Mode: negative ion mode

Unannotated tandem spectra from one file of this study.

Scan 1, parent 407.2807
mz | 68.9156 | 68.9283 | 70.0780 | 344.2682 | 407.2811 | 290.2207 | 61.9171 | 364.2942 | 69.9722 | 95.0496 | 303.1106 | 323.7478 | 308.8250 | 122.9565
Intensity | 100 | 77 | 77 | 35 | 17 | 17 | 16 | 8 | 5 | 5 | 4 | 4 | 4 | 4

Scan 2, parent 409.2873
mz | 409.2872 | 68.9134 | 345.2703 | 96.9602 | 365.2953 | 79.9570 | 199.9511 | 185.8796 | 50.0301
Intensity | 100 | 38 | 3 | 3 | 2 | 2 | 2 | 2 | 2

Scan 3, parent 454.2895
mz | 68.9046 | 68.9742 | 408.2837 | 408.9325 | 61.9877 | 125.8730 | 70.8979 | 179.9486
Intensity | 100 | 86 | 67 | 9 | 9 | 7 | 6 | 5

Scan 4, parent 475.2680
mz | 407.2804 | 475.2668 | 112.9306 | 194.9745 | 177.9855 | 176.9831 | 74.9902 | 429.9900 | 78.9656 | 429.2621 | 61.8990 | 387.6965 | 246.8856 | 75.9592
Intensity | 100 | 56 | 49 | 30 | 17 | 8 | 7 | 7 | 6 | 6 | 6 | 5 | 5 | 5

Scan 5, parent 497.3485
mz | 96.9600 | 68.9262 | 79.9571 | 356.7797 | 70.0979 | 294.8817 | 131.8891 | 469.5710 | 243.1384 | 100.0223 | 160.2083 | 77.0366
Intensity | 100 | 61 | 57 | 4 | 3 | 3 | 3 | 3 | 3 | 3 | 3 | 3

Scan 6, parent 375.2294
mz | 91.0808 | 51.9105 | 307.1917 | 332.7267 | 157.0497 | 281.9333 | 97.9896 | 67.9701 | 104.9210
Intensity | 100 | 95 | 95 | 94 | 94 | 92 | 91 | 89 | 86

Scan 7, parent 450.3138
mz | 74.0245 | 450.3130 | 388.3110
Intensity | 100 | 84 | 3

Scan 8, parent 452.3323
mz | 74.0245 | 452.3322 | 68.9047 | 68.9176 | 68.9123 | 68.9268
Intensity | 100 | 89 | 15 | 8 | 8 | 8

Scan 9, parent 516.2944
mz | 74.0244 | 448.3076 | 516.2919 | 470.2865 | 449.3134 | 452.2798 | 386.3069
Intensity | 100 | 72 | 23 | 8 | 4 | 3 | 3

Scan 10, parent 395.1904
mz | 96.9600 | 395.1903
Intensity | 100 | 58

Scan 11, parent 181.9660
mz | 124.0074 | 124.9914 | 79.9570 | 78.9589 | 61.9878 | 71.0134 | 59.0135 | 101.0245 | 73.0698 | 116.1218 | 105.9438
Intensity | 100 | 40 | 12 | 8 | 5 | 5 | 4 | 3 | 3 | 2 | 2

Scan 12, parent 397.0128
mz | 96.9602 | 61.0856 | 156.0466 | 316.3758
Intensity | 100 | 83 | 81 | 81

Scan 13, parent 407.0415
mz | 96.9762 | 324.0201 | 69.1022 | 94.9804 | 98.9731 | 325.0181 | 342.0293 | 83.8687 | 65.0285 | 153.1475 | 60.0045 | 394.2663 | 247.7888 | 169.0263
Intensity | 100 | 28 | 21 | 20 | 10 | 6 | 3 | 3 | 3 | 3 | 2 | 2 | 2 | 2

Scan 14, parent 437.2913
mz | 116.9474 | 79.9571 | 329.1681 | 357.2541 | 403.7066
Intensity | 100 | 70 | 33 | 26 | 26

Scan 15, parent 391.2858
mz | 68.9274 | 68.9742 | 69.9722 | 68.9638 | 68.9573 | 73.0299 | 327.2675 | 358.1148 | 313.8939 | 202.2279 | 68.9521 | 53.9295 | 148.8360 | 133.9763
Intensity | 100 | 93 | 34 | 26 | 25 | 6 | 6 | 6 | 6 | 5 | 5 | 5 | 5 | 5

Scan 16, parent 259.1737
mz | 259.1729 | 96.9601 | 243.1424 | 102.9487 | 146.9386 | 241.1621 | 91.0219 | 79.9571 | 74.9904 | 75.0082 | 93.9570
Intensity | 100 | 79 | 18 | 13 | 13 | 11 | 9 | 4 | 3 | 2 | 2

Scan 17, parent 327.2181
mz | 70.1239 | 81.9530 | 79.9572 | 97.1661 | 160.0198
Intensity | 100 | 41 | 39 | 19 | 19

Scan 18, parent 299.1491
mz | 81.9531 | 119.0501 | 79.9572 | 81.9609 | 93.0343
Intensity | 100 | 38 | 34 | 18 | 7

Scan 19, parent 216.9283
mz | 96.9695 | 78.9588 | 69.9118 | 70.0860 | 83.0131 | 152.1484 | 198.9175 | 134.1059 | 116.9872
Intensity | 100 | 72 | 13 | 5 | 4 | 4 | 3 | 3 | 3

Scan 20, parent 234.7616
mz | 134.8652 | 136.8626 | 132.8677 | 234.7612 | 102.9483 | 145.9302 | 101.9407 | 146.9388 | 87.9250 | 103.9203 | 106.9435
Intensity | 100 | 47 | 21 | 19 | 6 | 5 | 4 | 4 | 4 | 3 | 2

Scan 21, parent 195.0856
mz | 195.0858 | 68.9164 | 180.0624 | 104.9290 | 92.9284 | 97.0409 | 165.0880 | 103.9199 | 95.0171 | 142.9810
Intensity | 100 | 14 | 3 | 1 | 1 | 1 | 1 | 1 | 1 | 1

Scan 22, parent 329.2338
mz | 282.0471 | 240.0361 | 238.0572 | 281.0443 | 239.0340
Intensity | 100 | 14 | 5 | 4 | 4

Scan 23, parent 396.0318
mz | 281.0437 | 68.9196 | 113.9810 | 239.0329
Intensity | 100 | 18 | 11 | 10

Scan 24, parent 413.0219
mz | 61.9880 | 281.0443 | 130.9713 | 70.9346 | 369.1734 | 73.8966 | 73.8814 | 339.1683 | 56.9595 | 204.9560 | 230.8164
Intensity | 100 | 72 | 51 | 23 | 8 | 5 | 5 | 5 | 5 | 5 | 4

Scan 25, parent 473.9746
mz | 281.0441 | 112.9309 | 194.9749 | 176.9843 | 338.9940 | 428.9886 | 336.9798 | 220.9740 | 321.0034 | 210.9706 | 139.0403 | 174.9682 | 94.9401 | 380.9678
Intensity | 100 | 83 | 55 | 53 | 29 | 21 | 20 | 19 | 17 | 13 | 11 | 10 | 10 | 10

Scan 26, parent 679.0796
mz | 281.0439 | 114.9763 | 68.9068 | 282.0468 | 350.0266 | 239.0329 | 328.0448
Intensity | 100 | 36 | 9 | 9 | 7 | 7 | 3

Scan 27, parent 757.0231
mz | 281.0438 | 239.0334 | 617.0150 | 237.0533
Intensity | 100 | 9 | 3 | 2

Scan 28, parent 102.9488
mz | 58.9583 | 87.9251 | 69.9202 | 69.0016 | 68.9231 | 69.9145 | 69.9075 | 68.9880
Intensity | 100 | 64 | 9 | 5 | 5 | 5 | 4 | 4

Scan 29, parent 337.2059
mz | 337.2078 | 102.9490 | 146.9388 | 96.9602 | 190.9286 | 58.9585 | 79.9573 | 122.9759
Intensity | 100 | 73 | 69 | 68 | 19 | 7 | 3 | 2

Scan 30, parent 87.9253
mz | 87.9253 | 69.9150 | 68.9884 | 69.8952 | 69.9945 | 70.1044 | 69.8837 | 70.0804
Intensity | 100 | 2 | 2 | 1 | 1 | 1 | 1 | 1

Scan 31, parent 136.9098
mz | 92.9200 | 68.9138 | 90.9044
Intensity | 100 | 11 | 7

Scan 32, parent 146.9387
mz | 102.9487 | 58.9585 | 61.9880 | 87.9249 | 69.9152 | 70.0885 | 69.9378 | 70.0796
Intensity | 100 | 96 | 31 | 24 | 4 | 3 | 2 | 2

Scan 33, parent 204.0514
mz | 69.8937 | 148.0627 | 122.8801 | 184.9890
Intensity | 100 | 7 | 7 | 7

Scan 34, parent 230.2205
mz | 132.8677 | 230.2202
Intensity | 100 | 82

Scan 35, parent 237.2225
mz | 79.9571 | 96.9600 | 71.7374 | 164.2299 | 68.4882 | 60.5384 | 214.6491
Intensity | 100 | 76 | 38 | 22 | 22 | 21 | 21

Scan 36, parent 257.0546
mz | 257.0536 | 70.0905 | 59.0133 | 244.2382 | 107.8733
Intensity | 100 | 43 | 42 | 31 | 29

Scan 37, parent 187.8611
mz | 141.8679 | 100.9532 | 159.8786 | 61.9879 | 99.9256 | 84.9384 | 142.9438 | 141.8996 | 129.9364 | 100.9331 | 116.9280 | 114.9489 | 187.8604 | 98.9543
Intensity | 100 | 28 | 27 | 17 | 17 | 16 | 15 | 14 | 14 | 9 | 7 | 7 | 5 | 5

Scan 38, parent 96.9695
mz | 78.9588 | 96.9694
Intensity | 100 | 11

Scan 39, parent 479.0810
mz | 169.0155 | 323.0189 | 149.0093 | 169.0280 | 167.0199 | 71.0401 | 96.9762 | 263.2242 | 51.9828 | 291.3024 | 287.8485 | 112.9360
Intensity | 100 | 80 | 35 | 23 | 19 | 14 | 12 | 9 | 9 | 7 | 6 | 6

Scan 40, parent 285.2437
mz | 59.0133 | 285.2436
Intensity | 100 | 35

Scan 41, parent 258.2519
mz | 258.2515 | 102.9487 | 146.9385 | 96.9596 | 190.9283 | 56.0294 | 126.0835 | 153.9080 | 190.0215 | 148.9395 | 187.0944 | 125.9498
Intensity | 100 | 11 | 9 | 2 | 2 | 1 | 1 | 1 | 1 | 1 | 1 | 1

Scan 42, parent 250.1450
mz | 250.1448 | 69.4559 | 235.1214
Intensity | 100 | 2 | 1

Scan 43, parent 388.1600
mz | 388.1587 | 71.7361 | 100.5217 | 115.2438 | 171.1336 | 65.1870 | 209.4158 | 118.7414 | 335.2620 | 249.5441
Intensity | 100 | 9 | 7 | 6 | 6 | 6 | 6 | 6 | 6 | 5

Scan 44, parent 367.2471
mz | 59.0134 | 299.2591 | 367.2459 | 68.9831 | 108.9905 | 70.9309 | 127.0007 | 96.9600
Intensity | 100 | 90 | 15 | 15 | 10 | 5 | 2 | 2

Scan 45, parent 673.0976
mz | 323.0188 | 98.9718 | 169.0269 | 343.0253 | 96.9761 | 341.0295 | 152.9845 | 189.0333 | 324.0207 | 321.0230 | 181.0083 | 78.9655 | 344.0265 | 179.0132
Intensity | 100 | 77 | 38 | 27 | 23 | 18 | 10 | 10 | 9 | 9 | 8 | 5 | 3 | 2

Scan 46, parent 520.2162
mz | 492.2218 | 132.9415 | 418.2237 | 69.9046 | 474.2116 | 416.2062 | 130.9259 | 69.9149 | 382.2020 | 103.9203 | 176.9316 | 400.2108 | 462.2094 | 112.9856
Intensity | 100 | 63 | 38 | 26 | 25 | 24 | 23 | 21 | 19 | 15 | 14 | 11 | 8 | 6

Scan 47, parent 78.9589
mz | 78.9588 | 69.7524
Intensity | 100 | 2

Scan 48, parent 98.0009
mz | 80.0251 | 81.9363 | 96.0191
Intensity | 100 | 88 | 69

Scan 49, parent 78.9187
mz | 78.9187 | 70.0244 | 69.9943 | 62.9639
Intensity | 100 | 2 | 1 | 1

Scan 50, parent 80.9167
mz | 80.9167
Intensity | 100

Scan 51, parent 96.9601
mz | 78.9590 | 96.9602
Intensity | 100 | 68

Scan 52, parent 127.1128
mz | 83.0501 | 127.1127 | 73.0227
Intensity | 100 | 88 | 76

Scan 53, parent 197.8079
mz | 162.8390 | 197.8079 | 160.8419 | 78.9588 | 69.9791 | 96.9597
Intensity | 100 | 61 | 36 | 6 | 3 | 3

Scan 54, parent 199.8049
mz | 162.8390 | 164.8359 | 199.8049 | 96.9597 | 70.0528 | 80.9648 | 78.9589 | 136.0072
Intensity | 100 | 86 | 78 | 16 | 7 | 6 | 6 | 4

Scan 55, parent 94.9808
mz | 94.9808 | 79.9572 | 69.7282 | 70.2600
Intensity | 100 | 96 | 6 | 3

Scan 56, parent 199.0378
mz | 96.9601 | 78.9589 | 142.9468 | 70.0452 | 114.9514 | 138.9706 | 80.9651 | 98.9566 | 126.9511 | 149.8300
Intensity | 100 | 82 | 21 | 16 | 12 | 11 | 10 | 6 | 4 | 2

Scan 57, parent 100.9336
mz | 100.9337 | 83.9303 | 66.9256
Intensity | 100 | 2 | 1

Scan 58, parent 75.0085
mz | 75.0086 | 69.9909 | 72.9926 | 71.6547 | 69.4056 | 70.8955 | 60.2707
Intensity | 100 | 13 | 3 | 2 | 2 | 2 | 2

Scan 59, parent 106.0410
mz | 106.0408 | 70.7497 | 65.0139 | 54.6348
Intensity | 100 | 63 | 58 | 15

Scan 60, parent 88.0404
mz | 88.0404 | 70.9401 | 70.9350
Intensity | 100 | 2 | 1

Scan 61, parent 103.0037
mz | 70.6286 | 68.2351 | 51.0505 | 51.8929 | 77.3434 | 89.5747
Intensity | 100 | 20 | 19 | 19 | 18 | 17

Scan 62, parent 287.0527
mz | 111.0198 | 71.2857 | 50.2138 | 87.2808 | 268.6310
Intensity | 100 | 22 | 8 | 7 | 7

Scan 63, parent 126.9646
mz | 84.0202 | 85.0406 | 70.0085 | 83.0248
Intensity | 100 | 25 | 13 | 4

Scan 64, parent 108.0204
mz | 70.7061 | 100.8782 | 68.9950 | 50.9079
Intensity | 100 | 36 | 35 | 33

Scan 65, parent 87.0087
mz | 87.0086 | 70.3377 | 70.0776 | 71.6875 | 50.2337 | 60.3573 | 56.4746 | 55.0866 | 52.8340
Intensity | 100 | 37 | 31 | 24 | 9 | 8 | 8 | 8 | 8

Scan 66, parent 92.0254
mz | 69.9767 | 65.0141 | 92.0253
Intensity | 100 | 55 | 38

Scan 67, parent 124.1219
mz | 124.1217 | 70.0894 | 96.9599 | 79.9568 | 110.0783
Intensity | 100 | 54 | 34 | 27 | 18

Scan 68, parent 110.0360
mz | 70.3202 | 62.5140 | 91.6690
Intensity | 100 | 22 | 18

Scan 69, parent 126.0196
mz | 82.0296 | 69.4154 | 69.7558
Intensity | 100 | 6 | 4

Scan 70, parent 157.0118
mz | 89.0244 | 69.9632 | 129.0044 | 70.0521 | 100.9257 | 99.9258
Intensity | 100 | 8 | 7 | 6 | 4 | 2

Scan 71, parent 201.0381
mz | 116.9484 | 69.5221 | 89.0243 | 115.3611 | 160.6307 | 87.9170 | 162.5174
Intensity | 100 | 92 | 37 | 11 | 10 | 10 | 9

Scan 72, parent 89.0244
mz | 89.0242 | 70.6420 | 71.2849 | 69.2388 | 73.3410 | 69.2440 | 53.4997 | 52.8830 | 70.6564 | 69.9214 | 60.9924
Intensity | 100 | 10 | 8 | 5 | 5 | 5 | 4 | 4 | 3 | 2 | 1

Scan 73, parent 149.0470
mz | 70.0905 | 104.9291 | 107.0030 | 91.9205
Intensity | 100 | 44 | 27 | 26

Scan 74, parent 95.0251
mz | 95.0248 | 71.6980 | 68.0136 | 67.0298 | 50.3870 | 75.8156 | 72.4381 | 55.3332
Intensity | 100 | 39 | 36 | 34 | 30 | 27 | 26 | 26

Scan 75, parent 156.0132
mz | 112.0234 | 111.0200 | 70.0789
Intensity | 100 | 50 | 2

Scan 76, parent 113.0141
mz | 113.0138 | 71.0393 | 83.0644 | 95.0485 | 63.9351 | 101.0503 | 88.0221
Intensity | 100 | 36 | 10 | 10 | 9 | 9 | 9

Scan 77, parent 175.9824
mz | 94.0297 | 78.9588 | 175.9815 | 158.9249 | 69.9711 | 159.0299
Intensity | 100 | 36 | 32 | 7 | 4 | 2

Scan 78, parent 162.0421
mz | 119.0502 | 134.0374 | 135.0455 | 93.0345 | 133.0291 | 117.0349 | 107.0501
Intensity | 100 | 47 | 18 | 13 | 4 | 3 | 2

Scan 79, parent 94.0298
mz | 94.0295 | 66.0345 | 69.7367 | 70.0818 | 50.8248 | 55.8302 | 63.3021 | 58.2193
Intensity | 100 | 27 | 13 | 10 | 2 | 2 | 2 | 2

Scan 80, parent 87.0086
mz | 70.0247 | 87.0084 | 70.0805 | 63.0822 | 66.0527
Intensity | 100 | 81 | 22 | 6 | 5

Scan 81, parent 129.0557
mz | 70.0131 | 88.6408 | 98.1785 | 52.5174 | 59.2568 | 52.5669
Intensity | 100 | 19 | 19 | 17 | 16 | 15

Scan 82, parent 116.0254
mz | 99.9259 | 69.7229 | 86.6562 | 66.4542
Intensity | 100 | 14 | 2 | 2

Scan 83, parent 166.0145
mz | 124.0151 | 96.0202 | 122.0247 | 69.0090 | 97.0042 | 142.0256
Intensity | 100 | 13 | 10 | 3 | 3 | 3

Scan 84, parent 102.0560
mz | 59.0134 | 69.0867 | 102.0557
Intensity | 100 | 46 | 35

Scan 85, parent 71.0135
mz | 71.0135 | 58.8876 | 54.8497
Intensity | 100 | 2 | 2

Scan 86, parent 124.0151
mz | 70.9028 | 70.0837 | 69.0091 | 67.9695 | 52.0403
Intensity | 100 | 67 | 61 | 24 | 21

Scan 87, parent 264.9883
mz | 96.9601 | 79.9572 | 167.0213
Intensity | 100 | 8 | 5

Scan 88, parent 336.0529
mz | 167.0210 | 169.0257 | 124.0151 | 68.9623 | 69.0089 | 96.0204 | 69.0850 | 69.0905
Intensity | 100 | 21 | 20 | 15 | 4 | 4 | 3 | 2

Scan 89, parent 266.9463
mz | 165.0052 | 121.9997 | 248.9358 | 109.9339 | 98.9558 | 125.9288 | 222.9557 | 133.9451 | 123.0073 | 166.0119 | 266.9468 | 124.9441 | 70.0922 | 204.9454
Intensity | 100 | 86 | 52 | 26 | 24 | 22 | 8 | 8 | 7 | 7 | 6 | 6 | 6 | 4

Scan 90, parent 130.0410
mz | 70.5743 | 99.9256 | 100.9330 | 79.8223 | 87.9262 | 88.7919 | 89.6820 | 93.2038
Intensity | 100 | 60 | 30 | 20 | 18 | 18 | 18 | 17

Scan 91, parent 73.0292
mz | 73.0292 | 70.1977 | 70.2825 | 50.7697 | 54.4223
Intensity | 100 | 13 | 3 | 3 | 3
